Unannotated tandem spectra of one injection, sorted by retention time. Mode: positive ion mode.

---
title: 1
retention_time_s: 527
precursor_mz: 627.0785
mz_array: [337.1121,362.8636,603.4276,603.9288,623.0429,623.9956,624.0501,625.4019,625.4417,627.0773]
intensity_array: [10,6,9,8,7,6,30,8,13,100]

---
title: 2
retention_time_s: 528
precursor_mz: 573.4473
mz_array: [257.0333,261.1155,322.8799,337.1142,338.1201,365.1447,366.1458,420.8255,571.4301,573.4474]
intensity_array: [2,5,3,16,2,8,2,2,7,100]

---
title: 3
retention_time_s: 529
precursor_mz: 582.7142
mz_array: [240.9246,267.1606,308.9108,330.8941,337.1187,539.3237,579.3910,579.4196,580.3964,582.7172]
intensity_array: [9,15,6,7,7,6,7,8,8,100]

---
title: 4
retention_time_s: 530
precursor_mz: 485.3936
mz_array: [90.9802,483.3508,485.3932]
intensity_array: [2,5,100]

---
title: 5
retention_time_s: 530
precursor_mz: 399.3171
mz_array: [163.0812,261.1155,337.1136,397.2908,397.3390,399.3181]
intensity_array: [5,6,6,7,37,100]

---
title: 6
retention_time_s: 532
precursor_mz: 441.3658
mz_array: [438.3536,439.3324,439.3667,441.3654]
intensity_array: [23,4,8,100]

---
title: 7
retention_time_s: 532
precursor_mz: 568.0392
mz_array: [90.9778,158.9682,217.1073,226.9563,322.8739,390.8636,460.8329,565.3797,565.8973,568.0404]
intensity_array: [10,14,7,26,6,9,6,9,7,100]

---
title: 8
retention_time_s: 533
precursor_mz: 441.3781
mz_array: [95.0865,135.1203,177.1702,189.1690,235.1754,287.2433,288.2484,438.3562,439.3590,441.3836]
intensity_array: [4,4,4,7,7,5,4,6,5,100]

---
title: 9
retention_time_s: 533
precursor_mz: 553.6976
mz_array: [217.1087,337.1194,485.3675,550.6402,551.3423,551.3896,553.7046]
intensity_array: [8,9,8,15,10,10,100]

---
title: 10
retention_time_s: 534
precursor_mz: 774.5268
mz_array: [133.0896,226.9584,337.1141,338.1184,459.3358,460.3412,461.3380,771.5224,774.5247]
intensity_array: [3,3,47,7,99,28,4,3,100]

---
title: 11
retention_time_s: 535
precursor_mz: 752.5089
mz_array: [89.0610,337.1102,421.2608,748.5570,749.5120,749.5508,750.0301,750.5131,752.5093]
intensity_array: [1,3,1,1,3,3,2,3,100]

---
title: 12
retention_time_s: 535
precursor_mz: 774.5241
mz_array: [337.1131,338.1152,459.3340,460.3383,461.3402,774.5226]
intensity_array: [38,6,100,21,4,94]

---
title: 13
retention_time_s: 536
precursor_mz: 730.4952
mz_array: [144.0816,177.1168,337.1128,699.4913,700.0076,727.1890,727.4593,728.4675,728.9951,730.4948]
intensity_array: [1,1,2,2,2,1,3,3,1,100]

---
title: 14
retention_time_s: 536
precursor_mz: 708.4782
mz_array: [144.0813,337.1150,365.1440,366.1445,705.4922,705.9739,706.1734,706.4947,706.8405,708.4823]
intensity_array: [1,2,16,4,3,2,5,11,5,100]

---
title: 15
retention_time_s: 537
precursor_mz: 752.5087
mz_array: [133.0906,166.0943,337.1094,686.4573,748.5538,749.4576,749.5001,749.5556,750.5179,752.5096]
intensity_array: [2,1,1,1,1,1,1,1,2,100]

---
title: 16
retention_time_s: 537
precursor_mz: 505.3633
mz_array: [252.8852,463.3307,482.3833,502.3532,502.8664,503.3218,503.3593,505.3621]
intensity_array: [3,4,3,3,3,4,6,100]

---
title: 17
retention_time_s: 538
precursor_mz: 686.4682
mz_array: [144.0782,177.1137,447.3011,622.4279,683.4335,684.3805,684.4662,684.9534,686.4695]
intensity_array: [1,1,1,1,1,1,2,1,100]

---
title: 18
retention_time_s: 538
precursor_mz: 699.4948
mz_array: [226.9599,261.1185,337.1114,349.1870,664.4555,664.9531,665.4583,696.4644,697.4875,699.4971]
intensity_array: [1,1,2,1,4,3,1,2,4,100]

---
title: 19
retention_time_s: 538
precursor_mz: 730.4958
mz_array: [133.0878,177.1176,337.1162,699.4988,699.9993,700.5090,727.4534,727.5099,728.5118,730.4969]
intensity_array: [1,3,1,4,2,2,1,2,2,100]

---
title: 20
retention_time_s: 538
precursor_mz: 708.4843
mz_array: [221.1462,365.0912,365.1466,366.1505,705.4742,706.1667,706.4177,706.5018,706.8347,708.4821]
intensity_array: [1,1,14,4,3,4,2,9,3,100]

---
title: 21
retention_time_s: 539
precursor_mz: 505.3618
mz_array: [249.1180,322.8787,438.8488,463.3640,502.3581,503.3173,503.3462,503.3853,505.3629]
intensity_array: [3,3,3,3,4,3,4,4,100]

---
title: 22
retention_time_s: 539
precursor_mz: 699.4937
mz_array: [117.0942,311.3043,664.4529,664.9554,665.4609,696.4787,696.9794,697.4802,697.9796,699.4946]
intensity_array: [1,1,8,4,1,1,1,2,2,100]

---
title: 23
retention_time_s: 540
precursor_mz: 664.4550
mz_array: [133.0892,143.1090,309.2918,337.1046,661.4853,661.9159,662.4481,662.9398,664.4545]
intensity_array: [3,1,1,1,4,1,2,1,100]

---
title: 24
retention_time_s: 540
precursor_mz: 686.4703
mz_array: [117.0958,144.0827,166.0958,177.1165,389.2610,447.3004,563.3920,655.9409,684.4818,686.4677]
intensity_array: [1,1,1,1,1,2,1,1,1,100]

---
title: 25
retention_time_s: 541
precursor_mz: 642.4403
mz_array: [133.0885,144.0830,177.1192,322.8783,325.2068,337.1144,639.4242,640.4587,640.9261,642.4406]
intensity_array: [1,2,1,2,5,4,3,2,2,100]

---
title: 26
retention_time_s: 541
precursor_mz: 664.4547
mz_array: [133.0868,337.1119,365.1462,661.4674,662.4453,662.4761,664.4542]
intensity_array: [1,2,2,3,2,2,100]

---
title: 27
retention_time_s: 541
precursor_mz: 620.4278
mz_array: [393.9784,413.9828,415.9849,456.0003,476.0077,478.0008,540.0200,558.0318,617.4565,620.4268]
intensity_array: [4,3,5,4,6,10,28,7,4,100]

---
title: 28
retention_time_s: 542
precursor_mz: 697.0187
mz_array: [157.1077,447.3088,505.3475,664.4518,664.9545,665.4544,665.9634,693.4761,694.4828,695.4750]
intensity_array: [11,9,18,100,47,15,10,34,20,20]

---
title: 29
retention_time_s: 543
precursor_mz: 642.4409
mz_array: [133.0881,144.0804,177.1189,289.1682,325.2080,337.1118,639.3849,639.4728,640.4298,642.4413]
intensity_array: [1,1,1,1,3,2,2,2,1,100]

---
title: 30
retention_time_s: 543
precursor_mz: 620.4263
mz_array: [331.9688,393.9804,455.9982,476.0046,477.9988,540.0189,541.0236,558.0301,617.4463,620.4271]
intensity_array: [4,5,3,7,7,29,4,8,4,100]

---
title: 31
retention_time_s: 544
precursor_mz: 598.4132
mz_array: [133.0910,158.9679,365.1413,595.3972,595.4566,596.3787,598.4139]
intensity_array: [1,1,1,2,2,1,100]

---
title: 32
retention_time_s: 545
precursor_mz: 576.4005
mz_array: [144.0815,261.1167,337.1133,338.1149,365.1425,537.3281,573.4125,574.3997,574.4612,576.4001]
intensity_array: [2,8,12,2,5,3,4,4,2,100]

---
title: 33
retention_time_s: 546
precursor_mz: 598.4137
mz_array: [133.0899,144.0809,595.3757,595.8752,596.4128,598.4136]
intensity_array: [1,1,1,1,1,100]

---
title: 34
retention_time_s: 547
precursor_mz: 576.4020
mz_array: [133.0903,261.1161,337.1138,338.1211,365.1472,537.3143,573.3535,573.4102,574.4078,576.4011]
intensity_array: [1,5,15,2,8,1,1,2,2,100]

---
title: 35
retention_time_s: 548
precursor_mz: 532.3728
mz_array: [530.3699,532.3718]
intensity_array: [3,100]

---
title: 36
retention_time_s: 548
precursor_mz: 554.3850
mz_array: [177.1154,226.9622,489.3391,551.3939,551.6426,552.3917,554.3866]
intensity_array: [2,3,2,2,3,2,100]

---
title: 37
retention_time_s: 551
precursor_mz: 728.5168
mz_array: [337.1140,599.4432,724.9808,725.5146,725.8522,726.0010,726.1848,726.5229,726.8504,728.5164]
intensity_array: [1,1,2,25,28,1,20,12,4,100]

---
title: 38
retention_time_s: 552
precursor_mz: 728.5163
mz_array: [175.1367,505.3438,563.3868,724.9890,725.5170,725.8511,726.1859,726.5193,726.8531,728.5156]
intensity_array: [1,1,1,1,17,22,11,7,3,100]

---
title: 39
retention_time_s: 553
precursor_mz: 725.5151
mz_array: [117.0938,337.1167,389.2626,447.3039,505.3454,563.3861,621.4305,723.4129,723.5132,725.5149]
intensity_array: [7,19,7,7,7,4,4,11,9,100]

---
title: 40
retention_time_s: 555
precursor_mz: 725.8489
mz_array: [175.1388,337.1119,389.2610,447.3021,505.3468,563.3897,621.4427,723.4069,723.4886,725.8492]
intensity_array: [5,17,8,7,7,4,4,4,4,100]

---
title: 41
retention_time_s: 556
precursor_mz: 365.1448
mz_array: [90.9785,158.9682,184.8941,226.9581,243.1096,300.8920,365.1449]
intensity_array: [27,22,5,7,6,8,100]

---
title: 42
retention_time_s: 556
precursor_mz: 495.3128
mz_array: [90.9792,158.9694,226.9560,400.8540,495.3114]
intensity_array: [11,15,9,4,100]

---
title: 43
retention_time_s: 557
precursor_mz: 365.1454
mz_array: [90.9788,158.9691,184.9014,226.9552,300.8941,365.1460]
intensity_array: [37,27,5,8,9,100]

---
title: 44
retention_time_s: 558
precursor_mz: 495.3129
mz_array: [90.9778,158.9691,184.8955,226.9615,400.8457,492.3981,495.3119]
intensity_array: [4,11,2,3,2,2,100]

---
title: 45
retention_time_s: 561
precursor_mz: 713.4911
mz_array: [175.1348,330.8932,399.2224,690.4828,690.9888,710.4801,710.8030,711.4396,711.5054,713.4894]
intensity_array: [2,3,4,3,3,3,3,2,4,100]

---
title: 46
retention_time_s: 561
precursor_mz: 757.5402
mz_array: [157.1109,226.9547,337.1099,389.2636,754.5334,755.5033,755.5273,755.5793,757.5371]
intensity_array: [1,1,1,1,3,2,3,4,100]

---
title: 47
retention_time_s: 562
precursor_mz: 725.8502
mz_array: [337.1203,380.2604,438.3009,447.3122,467.3196,496.3335,679.4708,723.4113,723.5214,725.8492]
intensity_array: [1,1,2,2,2,2,2,4,2,100]

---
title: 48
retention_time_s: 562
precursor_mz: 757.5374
mz_array: [117.0951,226.9603,331.2203,389.2633,447.2998,505.3502,563.4022,754.5059,755.5327,757.5372]
intensity_array: [1,1,1,1,1,1,1,1,1,100]

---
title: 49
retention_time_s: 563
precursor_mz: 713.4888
mz_array: [175.1356,399.2177,409.2770,490.8245,690.4865,690.9834,710.5584,711.5079,711.5446,713.4914]
intensity_array: [3,4,3,3,5,2,3,4,3,100]

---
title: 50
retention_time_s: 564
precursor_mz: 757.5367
mz_array: [117.0941,175.1398,233.1835,505.3449,621.4291,755.5341,755.5771,757.5374]
intensity_array: [1,1,1,1,1,1,1,100]

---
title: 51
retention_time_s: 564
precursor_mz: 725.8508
mz_array: [351.2349,438.2959,525.3622,583.4092,679.4710,722.4897,722.8264,723.4114,723.5105,725.8499]
intensity_array: [1,2,2,1,1,2,2,2,3,100]

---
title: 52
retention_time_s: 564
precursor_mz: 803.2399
mz_array: [438.3004,467.3168,756.5275,757.0322,757.5495,799.5410,799.5944,800.5654,801.5637,803.2418]
intensity_array: [3,3,4,3,3,3,5,4,4,100]

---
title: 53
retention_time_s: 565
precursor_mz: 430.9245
mz_array: [90.9786,157.1068,158.9671,159.1201,175.1169,226.9588,393.3636,411.3721,429.3320,429.3822]
intensity_array: [31,12,39,11,18,17,18,26,17,100]

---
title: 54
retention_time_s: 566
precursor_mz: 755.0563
mz_array: [117.0954,389.2595,447.3003,505.3512,563.3900,751.5182,751.8370,752.1716,752.5397,753.5161]
intensity_array: [71,70,60,73,83,91,100,73,77,59]

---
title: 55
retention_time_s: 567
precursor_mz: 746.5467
mz_array: [117.0943,226.9560,389.2555,447.3047,505.3441,725.5162,725.8463,726.1812,726.5222,743.5190]
intensity_array: [16,15,17,18,22,100,83,45,29,15]

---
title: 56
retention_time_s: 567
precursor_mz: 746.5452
mz_array: [117.0939,447.3000,725.5143,725.8483,726.1793,726.5164,743.0108,743.5085,744.4915,744.8611]
intensity_array: [19,14,100,91,62,47,13,20,23,22]

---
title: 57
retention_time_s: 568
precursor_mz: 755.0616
mz_array: [175.1381,389.2595,447.3000,505.3477,621.4315,751.5278,751.8441,752.1721,752.5258,753.5438]
intensity_array: [47,78,90,67,45,100,55,82,93,62]

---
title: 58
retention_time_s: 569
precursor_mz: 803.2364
mz_array: [99.0819,226.9580,380.2580,467.3259,736.5518,799.5958,800.5449,800.6019,801.5625,803.2424]
intensity_array: [2,4,2,2,2,3,4,3,3,100]

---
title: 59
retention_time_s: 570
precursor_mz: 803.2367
mz_array: [117.0931,226.9569,365.1455,736.5496,799.6029,800.5437,800.6008,801.5192,801.5678,803.2408]
intensity_array: [2,6,2,3,4,3,2,2,4,100]

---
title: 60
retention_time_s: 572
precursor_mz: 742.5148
mz_array: [226.9579,505.3465,719.5102,720.0161,725.5197,725.8531,726.1827,739.5881,740.5859,742.5136]
intensity_array: [5,4,4,4,9,5,3,8,3,100]

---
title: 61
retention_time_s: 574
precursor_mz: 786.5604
mz_array: [186.1299,365.1464,447.3006,717.5245,783.5693,783.6046,783.8916,784.5558,784.6221,786.5606]
intensity_array: [1,1,1,1,3,3,1,1,1,100]

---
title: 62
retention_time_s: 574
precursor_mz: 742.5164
mz_array: [226.9584,337.1254,438.8015,719.5106,725.5249,725.8530,739.5146,739.5864,740.5899,742.5143]
intensity_array: [5,2,3,3,6,8,5,8,6,100]

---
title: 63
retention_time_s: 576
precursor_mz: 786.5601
mz_array: [447.3017,505.3481,563.3810,621.4362,679.4767,783.5538,783.5978,783.8929,784.2248,786.5599]
intensity_array: [1,1,1,1,1,1,1,1,1,100]

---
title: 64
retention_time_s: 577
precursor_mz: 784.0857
mz_array: [117.0937,175.1402,233.1820,389.2590,447.3028,505.3445,563.3917,679.4752,737.5222,781.5333]
intensity_array: [66,63,57,78,89,91,100,61,55,54]

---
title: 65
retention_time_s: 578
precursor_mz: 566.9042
mz_array: [90.9781,158.9674,226.9581,282.2895,310.3178,322.8798,327.3464,337.1089,390.8651,563.3848]
intensity_array: [22,68,100,11,16,7,6,8,6,6]

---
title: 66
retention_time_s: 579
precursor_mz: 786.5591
mz_array: [117.0933,447.3036,505.3525,563.3882,621.4325,679.4729,786.5594]
intensity_array: [1,1,1,1,1,1,100]

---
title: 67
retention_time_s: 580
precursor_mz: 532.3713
mz_array: [90.9780,158.9706,226.9566,529.5486,532.3727]
intensity_array: [8,14,11,7,100]

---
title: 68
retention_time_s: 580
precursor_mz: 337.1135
mz_array: [335.1887,337.1129]
intensity_array: [10,100]

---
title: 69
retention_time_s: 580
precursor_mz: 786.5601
mz_array: [389.2638,447.3057,563.3887,621.4330,783.6125,783.8933,786.5594]
intensity_array: [1,1,1,1,1,1,100]

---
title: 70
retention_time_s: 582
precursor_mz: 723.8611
mz_array: [389.2574,409.2838,438.2960,467.3228,496.3443,525.3625,563.3901,720.5556,721.4838,721.5333]
intensity_array: [64,73,76,72,60,48,100,62,68,97]

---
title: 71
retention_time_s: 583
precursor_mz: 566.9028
mz_array: [90.9786,158.9682,226.9576,227.9597,282.2860,294.9453,299.3103,310.3136,337.1173,390.8621]
intensity_array: [26,42,100,7,10,5,5,11,6,5]

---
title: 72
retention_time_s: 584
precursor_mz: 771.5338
mz_array: [158.9690,226.9575,362.9318,725.5164,725.8538,745.5242,769.2070,769.5419,769.9528,771.5349]
intensity_array: [3,25,4,4,4,3,4,7,3,100]

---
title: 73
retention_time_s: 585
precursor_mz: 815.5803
mz_array: [186.1268,208.0033,226.9561,409.2762,447.3050,505.3440,621.4305,786.5679,813.5746,815.5824]
intensity_array: [1,2,1,1,1,1,2,1,2,100]

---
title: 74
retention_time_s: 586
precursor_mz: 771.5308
mz_array: [226.9574,337.1157,362.9373,430.9236,725.5182,725.8503,745.2002,769.5453,769.8881,771.5355]
intensity_array: [29,8,4,5,9,8,4,5,4,100]

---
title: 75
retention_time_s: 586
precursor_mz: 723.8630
mz_array: [226.9588,409.2737,438.3009,447.2992,467.3257,505.3462,621.4428,720.5070,721.5200,722.1591]
intensity_array: [74,58,76,70,69,100,70,67,76,88]

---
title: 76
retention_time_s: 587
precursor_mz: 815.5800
mz_array: [233.1810,337.1111,447.3025,505.3495,563.3892,621.4313,737.5178,795.5724,812.5339,815.5805]
intensity_array: [1,1,1,1,1,1,1,1,1,100]

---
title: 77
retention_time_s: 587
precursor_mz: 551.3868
mz_array: [140.9645,218.9236,240.9221,337.1179,338.1127,338.8834,551.3851]
intensity_array: [3,4,5,6,6,4,100]

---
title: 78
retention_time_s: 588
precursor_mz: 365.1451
mz_array: [90.9785,105.0359,158.9680,184.8931,226.9568,243.1050,300.8918,365.1440]
intensity_array: [77,6,46,11,21,11,4,100]

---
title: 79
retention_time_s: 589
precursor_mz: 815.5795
mz_array: [337.1115,389.2626,447.3053,505.3488,563.3921,737.5120,815.5808]
intensity_array: [1,1,1,1,1,1,100]

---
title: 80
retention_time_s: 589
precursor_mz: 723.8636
mz_array: [186.1302,226.9571,438.3056,447.2988,496.3484,554.8856,690.4904,720.4906,721.4915,722.1611]
intensity_array: [22,43,30,23,28,22,26,33,67,100]

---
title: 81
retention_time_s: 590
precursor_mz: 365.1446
mz_array: [90.9783,158.9683,161.0223,184.8962,226.9602,243.1058,300.8934,363.2271,365.1454]
intensity_array: [64,41,6,6,14,9,5,6,100]

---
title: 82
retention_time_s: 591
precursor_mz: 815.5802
mz_array: [117.0937,337.1128,389.2590,447.2998,505.3464,563.3922,679.4711,737.5208,815.5806]
intensity_array: [1,1,1,1,1,1,1,1,100]

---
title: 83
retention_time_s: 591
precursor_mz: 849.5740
mz_array: [226.9598,337.1116,802.9069,814.5776,815.0702,815.5811,816.0828,816.5841,817.0835,817.5808]
intensity_array: [4,7,4,4,3,100,99,53,24,4]

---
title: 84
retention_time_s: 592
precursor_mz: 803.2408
mz_array: [389.2615,447.3000,496.3397,505.3442,563.3898,737.5150,800.5562,801.0591,801.5571,803.2414]
intensity_array: [3,4,2,2,4,3,20,20,14,100]

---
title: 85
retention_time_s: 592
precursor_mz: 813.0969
mz_array: [117.0948,175.1379,389.2609,447.3016,505.3473,563.3956,621.4291,679.4751,737.5194,795.5588]
intensity_array: [56,56,68,96,93,65,68,100,60,63]

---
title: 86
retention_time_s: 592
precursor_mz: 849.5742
mz_array: [337.1136,802.9002,803.2487,803.5789,814.5660,815.5809,816.0824,816.5831,817.0854,817.5818]
intensity_array: [14,5,5,4,4,100,88,57,17,4]

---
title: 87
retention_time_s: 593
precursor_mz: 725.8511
mz_array: [216.9279,226.9598,380.2583,438.3020,438.8049,447.2996,467.3199,722.4933,723.5089,725.8486]
intensity_array: [1,1,1,2,1,1,2,2,2,100]

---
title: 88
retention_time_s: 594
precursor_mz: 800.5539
mz_array: [117.0931,226.9593,389.2628,438.3022,438.7968,447.3017,563.3937,737.5183,797.5674,800.5562]
intensity_array: [4,4,4,5,4,4,5,5,4,100]

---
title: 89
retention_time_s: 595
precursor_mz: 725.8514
mz_array: [226.9586,351.2340,389.2591,496.3480,505.3475,563.3886,722.4973,724.0117,724.1520,725.8507]
intensity_array: [2,2,1,2,2,2,2,1,3,100]

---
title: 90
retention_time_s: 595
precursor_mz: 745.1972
mz_array: [216.9310,226.9574,725.5134,725.8467,726.1830,726.5273,741.5942,742.6124,743.5950,745.1973]
intensity_array: [3,4,20,27,15,6,7,8,6,100]

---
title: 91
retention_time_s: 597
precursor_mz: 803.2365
mz_array: [226.9559,389.2578,467.8205,496.3488,800.2065,800.5551,800.8833,801.0565,801.5568,803.2403]
intensity_array: [4,2,2,2,2,51,3,44,25,100]

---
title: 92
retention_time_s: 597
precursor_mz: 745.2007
mz_array: [226.9580,265.9694,725.5121,725.8500,726.1891,726.5209,741.5133,741.8454,742.6041,745.1977]
intensity_array: [9,4,18,15,11,4,4,4,6,100]

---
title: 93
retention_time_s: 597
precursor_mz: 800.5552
mz_array: [226.9548,467.3183,496.3497,554.3881,738.5283,795.5672,797.1840,797.5552,798.5676,800.5536]
intensity_array: [5,8,4,6,4,4,5,6,5,100]

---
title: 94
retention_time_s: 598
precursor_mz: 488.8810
mz_array: [80.9495,90.9801,129.9911,158.9668,216.9292,218.9217,226.9576,240.9238,486.3629,487.3731]
intensity_array: [7,6,5,20,16,9,12,7,5,100]

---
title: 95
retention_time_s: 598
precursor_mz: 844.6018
mz_array: [175.1378,226.9567,447.3030,505.3475,621.4249,737.5223,802.8923,803.2336,815.5683,844.6016]
intensity_array: [1,2,1,1,1,1,1,1,2,100]

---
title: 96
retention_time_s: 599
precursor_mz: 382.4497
mz_array: [90.9778,382.4493]
intensity_array: [6,100]

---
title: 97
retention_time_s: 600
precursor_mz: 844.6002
mz_array: [117.0939,186.1279,447.3056,505.3448,563.3889,621.4321,844.6006]
intensity_array: [1,1,1,1,1,1,100]

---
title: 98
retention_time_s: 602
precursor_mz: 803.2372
mz_array: [158.9686,226.9570,438.2965,496.3528,554.3846,800.5533,801.0493,801.5146,801.5706,803.2412]
intensity_array: [1,3,1,1,1,5,3,2,2,100]

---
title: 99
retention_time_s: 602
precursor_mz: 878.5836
mz_array: [226.9580,265.9666,843.5915,844.0977,844.4719,844.6035,845.1017,845.6028,846.1075,846.6021]
intensity_array: [5,3,4,4,4,100,98,59,24,5]

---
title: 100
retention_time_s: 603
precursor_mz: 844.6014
mz_array: [117.0936,389.2599,447.3046,505.3452,563.3906,621.4325,679.4750,844.6019]
intensity_array: [1,1,1,1,1,1,1,100]

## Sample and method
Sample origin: Homo sapiens
MS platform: impact
Study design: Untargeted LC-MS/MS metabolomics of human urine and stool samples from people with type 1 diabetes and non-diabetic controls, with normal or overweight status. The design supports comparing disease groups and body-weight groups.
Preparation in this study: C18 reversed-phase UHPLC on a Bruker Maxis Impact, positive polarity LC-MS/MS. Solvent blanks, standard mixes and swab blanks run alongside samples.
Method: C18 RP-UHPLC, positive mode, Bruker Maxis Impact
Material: Urine
Study: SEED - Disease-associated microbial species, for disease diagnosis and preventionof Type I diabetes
